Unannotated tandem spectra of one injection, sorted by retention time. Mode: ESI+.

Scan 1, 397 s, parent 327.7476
#peak_mz	RA
225.127	11
239.185	11
241.163	11
263.165	19
267.156	12
281.149	35
291.124	29
309.156	100
310.141	20
311.140	31

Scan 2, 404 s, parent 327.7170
#peak_mz	RA
239.132	10
249.099	10
263.140	38
264.159	13
281.174	33
283.177	11
291.115	19
309.123	100
310.122	22
311.124	11

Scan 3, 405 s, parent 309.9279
#peak_mz	RA
209.104	14
223.151	18
249.159	24
263.155	100
264.171	27
265.156	20
267.072	21
281.176	16
291.152	63
292.143	23

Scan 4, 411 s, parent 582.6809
#peak_mz	RA
511.009	2
527.128	3
529.118	4
545.038	5
547.070	13
548.046	4
563.110	9
564.118	2
565.052	100
566.049	31

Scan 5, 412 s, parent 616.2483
#peak_mz	RA
207.011	12
347.086	12
400.034	15
563.053	69
564.010	24
581.010	100
581.995	29
597.001	72
598.024	36
599.026	18

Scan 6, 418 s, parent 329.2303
#peak_mz	RA
209.114	6
225.141	22
243.165	5
255.107	8
265.196	16
269.152	6
283.164	15
293.137	16
311.149	100
312.146	18

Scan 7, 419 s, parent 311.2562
#peak_mz	RA
209.073	24
225.110	30
226.106	25
251.178	30
255.107	29
265.138	90
266.149	27
283.128	23
293.156	100
294.119	28

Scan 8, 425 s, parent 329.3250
#peak_mz	RA
225.189	15
251.156	8
255.121	9
265.189	25
269.144	11
283.176	18
293.182	17
309.157	9
311.166	100
312.140	11

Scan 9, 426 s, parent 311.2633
#peak_mz	RA
171.165	22
209.122	29
211.119	25
223.131	29
225.170	40
251.161	53
255.110	33
265.158	96
269.133	25
293.129	100

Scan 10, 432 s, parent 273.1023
#peak_mz	RA
111.010	10
144.039	7
185.108	21
199.091	16
203.066	100
215.098	7
228.030	17
253.082	16
255.077	78
256.031	7

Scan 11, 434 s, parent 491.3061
#peak_mz	RA
283.060	21
285.189	21
347.156	22
357.092	47
408.064	51
455.245	25
472.124	42
473.109	100
474.139	56
475.083	31

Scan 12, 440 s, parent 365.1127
#peak_mz	RA
251.038	30
291.090	26
293.002	31
319.027	47
327.147	84
329.167	26
345.135	71
346.076	52
347.021	100
348.021	35

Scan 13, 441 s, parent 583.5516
#peak_mz	RA
425.099	32
426.112	6
529.084	39
530.075	14
547.084	42
548.054	13
549.114	23
565.074	100
566.041	29
567.085	31

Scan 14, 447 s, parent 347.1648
#peak_mz	RA
211.151	11
239.152	13
257.103	100
258.123	18
275.130	13
293.141	10
311.159	62
312.128	12
329.130	61
330.107	14

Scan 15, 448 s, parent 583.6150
#peak_mz	RA
529.075	46
530.062	19
531.101	6
547.066	94
548.035	34
549.045	17
565.059	100
565.741	5
566.012	26
567.048	19

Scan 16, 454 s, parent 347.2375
#peak_mz	RA
211.125	8
231.196	16
239.160	11
257.137	100
258.130	19
293.142	9
311.171	57
312.177	12
329.124	54
330.153	11

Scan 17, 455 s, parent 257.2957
#peak_mz	RA
143.075	8
155.058	31
171.086	24
173.080	20
183.081	10
197.087	31
201.082	100
211.112	60
215.161	10
239.104	67

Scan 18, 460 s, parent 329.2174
#peak_mz	RA
223.160	7
225.140	11
257.130	11
265.131	15
281.105	9
283.168	22
293.148	23
309.147	13
311.159	100
312.111	7

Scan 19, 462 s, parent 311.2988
#peak_mz	RA
209.165	14
225.134	23
241.068	13
251.139	17
255.082	15
265.158	62
275.124	18
292.203	48
293.173	100
294.183	44

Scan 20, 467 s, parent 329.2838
#peak_mz	RA
209.104	6
225.149	17
227.160	5
265.219	13
266.126	5
275.173	6
283.116	7
293.208	11
311.132	100
312.144	25

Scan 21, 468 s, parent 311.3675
#peak_mz	RA
209.109	17
223.113	35
225.093	27
227.086	19
251.142	21
255.175	17
265.133	57
283.174	22
293.185	100
294.148	26

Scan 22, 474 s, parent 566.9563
#peak_mz	RA
257.018	2
293.055	1
513.062	3
529.073	1
531.064	31
532.066	10
547.041	2
548.648	1
549.077	100
550.051	37

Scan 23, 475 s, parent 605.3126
#peak_mz	RA
492.234	19
541.075	44
542.012	24
545.157	28
559.078	49
560.137	33
586.081	25
587.051	100
588.051	32
589.059	18

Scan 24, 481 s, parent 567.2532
#peak_mz	RA
531.039	11
532.045	4
548.125	2
549.077	100
550.068	37
551.108	3

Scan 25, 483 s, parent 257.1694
#peak_mz	RA
145.174	17
187.077	29
209.047	33
210.847	38
213.115	40
220.172	17
235.796	33
237.094	54
238.204	50
239.065	100

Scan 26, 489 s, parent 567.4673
#peak_mz	RA
513.085	8
514.119	2
531.058	51
532.078	19
533.031	3
549.071	100
550.049	36
551.026	6

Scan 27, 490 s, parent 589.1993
#peak_mz	RA
423.019	10
439.090	29
449.029	10
465.065	25
527.239	10
543.065	10
569.218	10
571.034	100
572.040	17
573.044	10

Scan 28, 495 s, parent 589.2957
#peak_mz	RA
423.088	17
439.045	29
449.071	22
465.022	57
529.084	26
569.131	31
570.025	27
571.065	100
572.036	36
573.007	19

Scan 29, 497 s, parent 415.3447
#peak_mz	RA
119.115	100
126.999	17
133.077	24
227.028	17
246.986	17
277.048	23
295.038	44
368.148	23
396.224	29
397.182	55

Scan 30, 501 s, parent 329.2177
#peak_mz	RA
225.116	16
255.096	21
265.165	18
281.120	16
283.167	19
291.136	18
294.224	17
309.183	61
310.151	27
311.160	100

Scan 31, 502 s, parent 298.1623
#peak_mz	RA
135.091	11
179.178	21
180.017	10
245.168	61
261.191	12
263.231	100
278.163	51
279.180	99
280.220	55
281.212	34

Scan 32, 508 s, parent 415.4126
#peak_mz	RA
119.102	100
120.062	6
127.102	8
133.070	11
247.080	6
277.076	10
279.048	7
295.049	29
397.146	14
398.160	8

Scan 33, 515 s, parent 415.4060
#peak_mz	RA
119.124	100
120.125	9
127.120	8
133.046	18
247.027	7
277.003	10
295.039	47
296.021	6
397.154	21
398.180	5

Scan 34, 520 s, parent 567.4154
#peak_mz	RA
256.998	1
513.105	5
514.102	1
531.063	75
532.059	26
533.041	8
549.063	100
550.058	34
551.046	5

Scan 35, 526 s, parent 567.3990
#peak_mz	RA
275.020	1
513.052	7
514.097	2
531.082	72
532.039	23
533.070	6
548.097	6
549.081	100
550.057	38
551.096	11

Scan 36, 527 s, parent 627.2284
#peak_mz	RA
272.063	11
290.099	28
338.179	26
419.152	13
522.251	15
582.199	26
583.275	11
609.234	14
610.200	100
611.241	40

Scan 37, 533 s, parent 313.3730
#peak_mz	RA
197.124	36
211.144	27
215.128	35
229.085	25
243.100	37
253.179	42
257.129	74
267.164	100
295.164	85
296.217	31

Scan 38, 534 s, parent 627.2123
#peak_mz	RA
272.101	9
290.060	16
338.170	23
419.094	8
483.128	9
582.136	31
583.158	9
609.227	21
610.199	100
611.203	44

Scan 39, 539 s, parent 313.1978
#peak_mz	RA
197.131	25
211.118	23
227.140	42
228.197	25
229.125	38
239.090	24
257.133	25
267.178	74
277.165	32
295.161	100

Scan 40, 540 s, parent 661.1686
#peak_mz	RA
227.183	4
229.096	4
257.160	4
267.195	8
277.157	5
295.188	12
313.176	100
314.162	12
331.176	18
625.256	6

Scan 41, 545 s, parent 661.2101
#peak_mz	RA
239.062	6
267.286	11
295.185	15
313.173	100
314.111	11
331.212	15
641.212	13
642.137	11
643.207	32
644.320	12

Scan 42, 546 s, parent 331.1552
#peak_mz	RA
227.142	7
229.134	4
257.114	4
267.154	11
277.150	6
285.212	4
295.149	20
311.188	9
313.158	100
314.147	17

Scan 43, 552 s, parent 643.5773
#peak_mz	RA
288.069	17
306.065	9
338.225	4
425.181	3
482.196	5
599.216	28
600.235	14
625.206	100
626.208	47
627.249	8

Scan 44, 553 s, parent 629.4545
#peak_mz	RA
274.115	16
275.040	37
292.058	28
338.188	12
356.130	12
425.269	14
524.205	32
611.239	100
612.199	83
613.180	27

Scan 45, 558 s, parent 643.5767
#peak_mz	RA
288.062	12
295.183	5
306.072	10
313.171	24
338.239	6
599.280	25
600.252	11
625.238	100
626.215	40
627.206	8

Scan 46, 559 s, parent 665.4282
#peak_mz	RA
314.197	12
360.219	15
443.232	11
504.234	9
516.266	26
517.232	10
534.244	100
535.249	27
560.174	13
621.249	20

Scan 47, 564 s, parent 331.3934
#peak_mz	RA
225.157	3
227.146	10
228.108	4
267.191	18
268.120	4
277.173	4
285.165	4
295.151	15
313.162	100
314.188	24

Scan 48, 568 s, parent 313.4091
#peak_mz	RA
211.124	15
225.187	18
227.152	42
228.186	29
253.170	26
257.150	23
267.164	100
268.149	23
277.170	16
295.147	58

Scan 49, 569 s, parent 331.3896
#peak_mz	RA
227.191	10
228.157	3
267.187	16
268.212	5
277.141	4
285.191	3
295.173	13
296.183	3
313.159	100
314.159	23

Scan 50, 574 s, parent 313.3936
#peak_mz	RA
211.167	16
227.194	47
228.160	32
231.150	15
253.163	25
257.141	17
267.175	100
268.219	21
277.202	19
295.150	64

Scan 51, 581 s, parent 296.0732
#peak_mz	RA
121.140	12
141.141	20
195.141	8
243.168	8
261.176	20
267.174	15
277.161	15
278.179	9
279.196	100
280.225	8

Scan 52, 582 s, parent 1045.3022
#peak_mz	RA
340.120	11
366.130	10
384.110	100
385.110	19
386.100	11
696.260	18
713.292	12
714.219	63
715.273	82
1026.391	13

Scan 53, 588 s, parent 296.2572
#peak_mz	RA
135.119	5
225.110	10
243.137	15
253.132	5
261.174	20
267.209	22
277.159	20
278.219	9
279.185	100
280.208	11

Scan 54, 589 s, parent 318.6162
#peak_mz	RA
217.116	50
219.033	100
220.098	33
240.960	43
255.084	30
263.261	34
275.901	35
290.076	53
299.172	44
301.295	40

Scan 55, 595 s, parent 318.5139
#peak_mz	RA
157.012	61
157.991	38
219.030	72
230.084	42
245.008	49
280.241	45
284.147	81
297.173	47
298.278	100
302.960	39

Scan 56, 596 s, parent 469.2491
#peak_mz	RA
280.277	29
343.125	100
344.121	18
345.137	23
387.082	59
446.078	46
446.505	55
447.019	48
447.483	49
448.063	37

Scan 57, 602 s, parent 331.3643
#peak_mz	RA
211.160	4
225.219	4
227.157	15
245.160	4
253.181	4
267.190	14
295.149	15
312.211	4
313.139	100
314.176	10

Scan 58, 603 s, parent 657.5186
#peak_mz	RA
404.256	9
613.198	30
614.259	9
618.737	12
624.116	8
638.229	20
639.279	100
639.942	9
640.242	23
648.604	8

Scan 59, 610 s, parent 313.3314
#peak_mz	RA
197.093	17
211.167	21
227.174	59
228.191	36
253.164	39
257.146	25
267.155	100
268.224	21
277.171	19
295.166	64

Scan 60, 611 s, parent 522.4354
#peak_mz	RA
184.053	100
185.021	8
315.147	10
387.078	13
389.112	6
407.906	7
409.269	6
503.095	6
504.299	91
505.240	30

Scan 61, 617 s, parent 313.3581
#peak_mz	RA
173.155	17
211.133	21
213.147	16
227.186	51
228.165	30
253.159	32
257.118	24
267.155	100
277.158	18
295.156	56

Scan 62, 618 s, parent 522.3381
#peak_mz	RA
184.085	22
315.065	2
365.173	3
387.072	4
388.079	3
405.074	2
503.215	3
504.331	100
505.303	35
506.270	4

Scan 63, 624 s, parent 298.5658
#peak_mz	RA
165.146	10
172.084	57
180.086	30
213.114	8
262.773	47
271.115	16
278.915	25
279.876	15
280.135	100
281.241	47

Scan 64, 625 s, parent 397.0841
#peak_mz	RA
119.139	44
133.140	9
135.120	11
157.141	14
171.083	18
199.077	28
207.106	16
217.127	14
263.088	100
264.069	11

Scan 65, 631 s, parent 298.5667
#peak_mz	RA
147.042	10
180.064	35
181.120	7
245.201	19
262.273	9
263.066	9
279.161	100
279.696	8
280.150	56
281.135	18

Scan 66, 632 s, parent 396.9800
#peak_mz	RA
119.114	76
135.094	22
199.060	23
263.081	100
271.102	80
277.133	35
309.255	22
350.078	23
379.202	14
388.816	14

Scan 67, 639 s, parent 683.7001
#peak_mz	RA
271.123	14
287.078	11
331.138	16
419.166	45
420.201	27
435.175	18
557.214	30
558.237	14
597.180	100
598.215	55

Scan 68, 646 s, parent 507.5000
#peak_mz	RA
155.041	9
171.008	7
183.002	7
243.115	28
259.110	9
287.096	10
381.115	100
382.144	16
421.197	43
422.176	17

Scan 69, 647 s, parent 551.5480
#peak_mz	RA
199.088	25
215.032	9
243.064	10
271.086	21
287.073	42
303.170	9
425.187	100
426.212	16
465.161	73
466.245	39

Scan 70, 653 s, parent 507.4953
#peak_mz	RA
155.144	5
171.072	6
214.946	4
243.093	12
259.089	9
287.113	5
381.135	100
382.179	13
421.173	29
422.206	9

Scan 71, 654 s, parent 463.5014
#peak_mz	RA
199.111	12
215.094	6
243.084	5
255.120	3
305.133	3
307.117	3
337.100	100
338.089	13
353.110	3
377.130	10

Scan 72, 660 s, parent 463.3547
#peak_mz	RA
199.125	11
337.141	100
338.185	17
351.051	11
353.139	54
385.269	25
421.224	10
422.130	54
423.161	17
443.313	15

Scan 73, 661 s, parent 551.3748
#peak_mz	RA
271.121	12
331.134	17
393.318	14
425.175	77
426.263	18
465.234	100
466.201	14
467.054	51
505.257	15
533.051	29

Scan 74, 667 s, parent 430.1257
#peak_mz	RA
261.070	3
298.037	5
311.281	100
312.236	14
340.095	4
384.042	16
387.138	3
406.126	3
411.217	14
428.211	4

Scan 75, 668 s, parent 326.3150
#peak_mz	RA
184.151	2
185.209	4
186.198	100
197.020	2
213.237	4
263.053	2
279.739	2
281.238	2
307.205	8
309.104	4

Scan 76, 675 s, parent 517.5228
#peak_mz	RA
319.182	10
362.085	20
384.017	10
406.018	12
471.355	50
472.350	23
476.082	10
498.147	10
499.236	100
500.309	39

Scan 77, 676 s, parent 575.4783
#peak_mz	RA
239.037	2
340.210	3
455.291	100
456.288	19
457.299	4
471.353	2
495.300	32
496.256	5
530.163	2
557.668	3

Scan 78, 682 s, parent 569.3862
#peak_mz	RA
263.071	16
371.117	15
419.151	97
420.127	23
435.134	100
436.103	19
533.069	11
550.055	10
553.279	29
554.327	10

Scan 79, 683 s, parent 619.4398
#peak_mz	RA
437.182	26
499.364	100
500.345	41
501.275	6
539.249	18
540.376	8
569.178	6
599.879	8
601.046	10
602.325	6

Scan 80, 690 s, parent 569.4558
#peak_mz	RA
177.082	8
221.041	8
371.201	92
372.197	9
494.361	13
539.308	9
551.108	11
552.238	10
553.343	100
554.288	11

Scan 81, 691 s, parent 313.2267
#peak_mz	RA
171.108	16
211.095	16
225.166	17
227.142	57
228.161	37
243.120	14
253.178	33
267.177	100
277.114	17
295.150	58

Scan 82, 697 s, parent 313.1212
#peak_mz	RA
185.103	16
211.088	30
225.059	27
227.168	54
228.142	31
253.140	53
257.085	32
267.178	100
277.154	20
295.163	72

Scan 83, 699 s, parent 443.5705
#peak_mz	RA
261.122	42
262.142	17
308.968	29
310.084	15
317.929	15
402.000	20
422.736	15
425.267	39
427.144	33
429.015	100

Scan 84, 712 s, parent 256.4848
#peak_mz	RA
100.115	41
103.061	30
121.127	30
130.140	100
144.185	85
158.161	92
172.113	86
173.171	30
186.205	86
200.194	55

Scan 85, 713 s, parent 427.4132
#peak_mz	RA
282.112	29
315.014	43
337.080	40
339.291	89
366.181	31
408.253	37
409.321	100
410.028	32
410.299	33
425.674	31

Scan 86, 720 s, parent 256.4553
#peak_mz	RA
107.142	14
116.142	68
144.129	20
158.167	30
163.167	22
172.056	21
213.762	17
219.117	30
233.826	32
237.196	100

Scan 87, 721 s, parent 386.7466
#peak_mz	RA
173.085	3
308.049	7
342.114	3
350.196	5
351.284	3
365.688	4
367.209	13
368.356	100
369.405	29
385.233	3

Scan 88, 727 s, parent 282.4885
#peak_mz	RA
121.158	7
135.170	13
149.134	11
163.145	13
177.134	12
191.122	9
247.215	100
248.248	18
265.201	81
266.267	17

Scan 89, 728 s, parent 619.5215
#peak_mz	RA
337.295	1
485.166	3
601.193	100
601.676	1
602.176	42
603.185	14

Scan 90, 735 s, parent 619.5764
#peak_mz	RA
437.196	3
467.188	2
485.191	11
486.152	4
487.182	1
601.241	100
602.180	42
603.149	13

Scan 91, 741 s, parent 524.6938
#peak_mz	RA
313.269	59
314.284	15
357.741	9
358.244	8
359.203	100
359.693	36
360.205	37
360.734	17
361.195	9
479.203	6

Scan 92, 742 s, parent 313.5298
#peak_mz	RA
109.099	73
117.157	29
123.116	54
125.113	20
183.178	16
201.116	17
227.272	24
239.045	32
257.188	100
258.169	45

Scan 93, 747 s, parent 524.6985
#peak_mz	RA
313.277	84
314.267	18
331.243	14
357.778	9
359.222	100
359.702	39
360.190	49
360.697	13
361.208	5
479.204	9

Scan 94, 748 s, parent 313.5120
#peak_mz	RA
103.124	17
109.128	78
123.119	64
137.090	25
151.095	17
159.132	16
239.133	44
257.233	100
267.212	40
295.171	23

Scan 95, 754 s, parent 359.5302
#peak_mz	RA
109.138	3
123.154	4
232.959	4
239.173	25
240.095	19
240.979	15
242.926	4
247.043	5
313.259	100
314.263	20

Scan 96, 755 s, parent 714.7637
#peak_mz	RA
433.293	3
550.761	3
623.229	3
640.298	40
641.369	15
666.361	3
694.413	3
695.436	8
696.356	100
697.324	50

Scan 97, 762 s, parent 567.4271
#peak_mz	RA
353.187	20
399.212	48
400.270	14
423.236	24
479.228	100
480.233	31
481.294	14
507.246	16
509.234	15
549.256	17

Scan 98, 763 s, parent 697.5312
#peak_mz	RA
419.126	12
563.218	24
677.122	15
678.357	15
679.213	17
680.574	14
692.360	17
695.277	100
695.455	39
695.744	15

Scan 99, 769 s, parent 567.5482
#peak_mz	RA
277.168	16
295.155	13
381.199	8
399.223	100
400.212	25
423.230	10
424.267	6
479.212	46
480.238	15
509.235	13

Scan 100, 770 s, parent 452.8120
#peak_mz	RA
309.160	30
312.390	48
325.200	21
410.217	14
411.208	48
413.216	100
431.769	12
432.308	20
432.770	15
433.213	11

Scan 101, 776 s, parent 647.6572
#peak_mz	RA
235.025	7
290.987	10
329.190	13
347.114	13
385.251	31
441.265	100
442.256	17
591.341	41
592.311	16
611.290	8

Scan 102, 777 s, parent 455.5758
#peak_mz	RA
413.206	100
414.215	30
415.208	28
431.712	21
432.962	19
433.665	25
434.083	22
434.710	17
435.389	16
453.506	21

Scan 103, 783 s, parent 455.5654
#peak_mz	RA
311.034	22
413.174	100
414.239	69
415.051	46
431.260	37
431.730	29
432.182	28
432.753	36
433.078	25
436.148	29

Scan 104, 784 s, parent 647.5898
#peak_mz	RA
235.056	12
291.089	9
329.089	10
347.195	10
385.177	32
386.211	8
441.233	100
442.227	26
591.307	48
592.268	15

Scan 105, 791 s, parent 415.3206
#peak_mz	RA
261.042	17
267.277	15
285.156	11
344.147	13
372.923	11
396.211	100
396.376	19
397.171	42
397.396	33
413.266	24

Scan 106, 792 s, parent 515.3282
#peak_mz	RA
238.107	66
256.310	56
257.218	40
266.185	46
283.287	64
284.253	100
470.255	44
498.249	50
507.264	40
513.308	42

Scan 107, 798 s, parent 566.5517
#peak_mz	RA
254.099	3
255.093	3
385.766	5
386.322	5
386.783	2
387.266	100
387.722	49
388.210	50
388.688	22
389.199	7

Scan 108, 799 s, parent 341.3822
#peak_mz	RA
109.096	96
123.130	100
124.066	16
137.154	16
151.170	15
179.122	16
187.027	30
199.053	14
267.253	35
285.199	75

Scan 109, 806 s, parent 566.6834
#peak_mz	RA
341.280	61
342.286	16
386.278	5
387.249	100
387.707	33
388.191	46
388.707	21
389.240	7
415.149	5
507.241	6

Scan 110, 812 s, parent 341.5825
#peak_mz	RA
111.104	60
121.085	16
123.139	50
125.156	20
137.131	93
188.147	15
266.997	15
285.327	100
286.163	25
329.107	20

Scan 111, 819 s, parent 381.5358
#peak_mz	RA
128.957	40
142.178	60
212.178	61
266.334	63
269.085	58
270.231	83
278.084	47
352.272	100
358.709	43
363.308	62

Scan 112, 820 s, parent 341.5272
#peak_mz	RA
109.140	51
123.114	24
137.154	23
151.162	21
155.122	19
165.164	18
209.107	14
267.212	21
281.084	17
285.255	100

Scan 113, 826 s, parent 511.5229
#peak_mz	RA
257.193	26
283.205	90
297.134	45
333.978	44
341.283	31
435.194	56
437.180	100
438.220	47
455.206	34
493.214	54

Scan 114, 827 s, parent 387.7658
#peak_mz	RA
123.122	4
237.036	5
240.949	10
243.012	5
246.997	8
254.101	23
255.123	15
341.287	100
342.296	26
343.305	4

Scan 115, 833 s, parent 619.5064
#peak_mz	RA
319.204	67
320.209	59
321.228	50
419.168	66
451.195	52
485.188	100
600.341	50
601.254	67
603.262	48
617.335	71

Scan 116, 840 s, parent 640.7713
#peak_mz	RA
283.276	100
284.229	20
311.258	11
359.278	14
575.540	10
577.449	21
579.371	10
583.341	16
597.180	10
623.418	9

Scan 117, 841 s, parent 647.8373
#peak_mz	RA
329.108	13
347.085	8
385.176	33
441.240	100
442.230	26
489.418	7
591.318	32
592.246	14
603.375	10
629.247	8

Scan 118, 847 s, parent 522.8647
#peak_mz	RA
268.315	4
270.308	60
271.321	14
290.837	3
296.338	3
298.366	100
299.334	10
482.070	7
503.168	9
503.459	4

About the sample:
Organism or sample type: Fungi
Instrument: amaZon X
Preparation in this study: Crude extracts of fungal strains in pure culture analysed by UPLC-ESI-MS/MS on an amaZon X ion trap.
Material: crude extract of pure fungal culture
Method: UPLC-ESI-MS/MS, amaZon X
Setting: root endosphere isolate
Data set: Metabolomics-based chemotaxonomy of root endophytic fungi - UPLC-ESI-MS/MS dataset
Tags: Endophytes, Fungi
Accession: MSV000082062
